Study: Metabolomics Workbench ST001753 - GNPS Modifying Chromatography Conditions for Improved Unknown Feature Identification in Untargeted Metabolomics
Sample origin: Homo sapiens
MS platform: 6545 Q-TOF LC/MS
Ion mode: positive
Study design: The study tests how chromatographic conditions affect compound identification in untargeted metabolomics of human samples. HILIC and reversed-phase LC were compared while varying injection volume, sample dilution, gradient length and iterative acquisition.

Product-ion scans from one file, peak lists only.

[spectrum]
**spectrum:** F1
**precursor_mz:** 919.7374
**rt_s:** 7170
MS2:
919.7337;999
599.4996;708
623.5013;373
903.7375;136
287.2377;115
269.2249;107
337.2748;106
67.0545;66
317.2096;65
285.2191;63
203.1791;49
601.5094;45
107.0838;44
165.1615;38
137.1306;37
108.0884;36
187.1491;34
57.0691;33
81.0690;32
617.5203;31
91.0544;31
227.1736;30

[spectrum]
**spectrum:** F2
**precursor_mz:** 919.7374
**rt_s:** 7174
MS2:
919.7353;999
599.4990;838
623.5012;433
903.7391;191
269.2238;136
337.2730;134
287.2377;106
85.0642;59
245.2208;58
203.1786;55
625.5176;44
317.2042;43
447.3995;35
159.1143;35
95.0857;34
121.1003;28
123.1171;27
187.1456;27
85.1011;26
651.5305;25

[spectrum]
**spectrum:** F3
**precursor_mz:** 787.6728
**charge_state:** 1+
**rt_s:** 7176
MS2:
787.6772;999
184.0725;344
185.0748;64
90.9766;47
104.1078;46
366.0305;37
59.0504;30
559.4649;30
171.1002;29
46.0657;25
531.4368;22
186.0749;22
582.9937;18
545.4522;17
603.5263;16
583.8569;16
546.4521;15
675.6166;11

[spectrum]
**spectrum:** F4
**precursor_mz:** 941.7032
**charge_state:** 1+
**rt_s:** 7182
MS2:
941.6975;999
100.1110;108
83.0845;35
226.9499;31
88.1129;30
658.5711;29
616.6053;26
624.8871;25
806.5516;22
89.1139;17
839.6840;17
436.8596;17
817.6103;16
805.8059;16
439.6974;14
651.5284;11
804.9490;11
573.4891;10
828.7051;10
539.1587;9
807.5748;9
806.7252;9

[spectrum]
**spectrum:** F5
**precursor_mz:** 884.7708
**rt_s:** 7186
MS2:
884.7646;999
575.4968;132
572.4626;114
625.5140;87
826.7019;77
562.4851;72
523.4545;71
362.9254;60
777.1161;55
302.2983;52
262.2495;51
267.2071;50
602.5651;49
561.4883;38
275.2355;34
597.4944;30
854.7149;29
683.1199;29
544.8312;28
680.7795;27
585.4678;26
680.8610;25

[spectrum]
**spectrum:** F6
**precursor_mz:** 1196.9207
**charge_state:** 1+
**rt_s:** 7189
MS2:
768.5522;999
1196.9122;957
627.5330;548
769.5526;105
570.3922;98
341.2977;71
1092.7416;47
628.5320;42
175.1439;34
502.3015;32

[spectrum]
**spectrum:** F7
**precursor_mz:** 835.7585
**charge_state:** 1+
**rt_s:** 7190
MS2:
835.7533;999
184.0704;215
575.4950;166
206.0558;141
547.4686;89
575.5301;86
696.8439;76
628.5270;74
522.4629;71
659.1877;58
206.0209;51
576.4926;51
67.0547;51
601.5313;48
579.5861;46
762.2120;43
633.3213;40
585.7242;38
380.2584;34
427.1941;30
818.2846;20
598.4744;15

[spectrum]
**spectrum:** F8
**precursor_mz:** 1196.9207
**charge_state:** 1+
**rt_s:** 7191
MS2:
768.5515;999
1196.9127;788
627.5335;497
165.0880;97
769.5561;89
81.0692;48
628.5330;46
570.3856;35

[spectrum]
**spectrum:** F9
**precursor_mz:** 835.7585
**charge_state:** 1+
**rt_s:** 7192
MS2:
835.7641;999
506.2885;239
575.5124;218
693.6907;181
203.1471;155
564.8353;127
335.8240;109
701.6518;104
71.0743;104
644.3783;101
313.8942;95
46.0661;85
653.5320;81
645.5201;76
184.0674;75
725.8448;57
652.6123;54
577.3951;42
606.6349;42
560.4739;41
608.1808;35
804.3885;33

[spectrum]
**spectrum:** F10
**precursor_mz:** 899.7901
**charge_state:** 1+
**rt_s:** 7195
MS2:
46.0658;999
47.0690;34

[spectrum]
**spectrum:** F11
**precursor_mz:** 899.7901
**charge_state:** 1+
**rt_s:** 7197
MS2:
46.0657;999
47.0688;71

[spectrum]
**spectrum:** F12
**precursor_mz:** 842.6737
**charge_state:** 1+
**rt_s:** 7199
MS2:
842.6693;999
90.9760;21
40.9607;14
545.4558;13
463.8096;13
474.9288;13
750.7899;11
351.9838;11
760.6089;10
475.8579;9
830.5555;8
824.6867;8
200.9522;7
638.8903;7
